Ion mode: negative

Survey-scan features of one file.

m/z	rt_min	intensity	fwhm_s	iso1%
248.071	3.84	1.2e2	4	-
388.124	3.84	9.3e1	3	-
822.163	3.84	9.0e1	3	-
205.047	3.85	1.5e3	2	-
223.061	3.85	1.4e3	3	-
1210.285	3.85	8.0e2	3	82
247.064	3.85	7.2e2	4	-
871.169	3.85	5.1e2	3	45
387.130	3.85	4.4e2	3	-
190.029	3.85	4.2e2	3	15
206.060	3.85	3.4e2	3	-
164.050	3.85	2.4e2	4	13
325.097	3.85	2.3e2	3	-
772.242	3.85	2.2e2	3	41
1596.421	3.85	2.1e2	3	85
295.090	3.85	1.4e2	4	-
501.090	3.85	1.1e2	5	-
221.087	3.85	9.6e1	4	-
179.073	3.85	8.3e1	4	-
824.156	3.86	9.7e2	4	52
551.183	3.86	4.0e2	5	29
769.225	3.86	2.4e2	3	41
607.168	3.86	1.2e2	3	-
473.102	3.86	1.2e2	4	-
427.109	3.86	1.1e2	3	-
530.043	3.86	4.9e2	5	-
531.049	3.86	3.2e2	6	-
468.156	3.88	3.0e2	3	31
593.156	3.88	2.5e2	3	36
431.197	3.88	2.1e2	3	27
581.193	3.88	1.1e2	4	-
232.078	3.90	2.4e2	3	-
233.076	3.91	1.4e2	4	-
755.220	3.91	8.4e1	4	-
433.214	3.92	1.6e2	3	24
955.141	3.93	1.6e2	2	-
1008.058	3.93	1.5e2	2	57
433.218	3.93	1.1e2	4	32
478.062	3.94	2.1e3	2	-
479.068	3.94	1.6e3	3	-
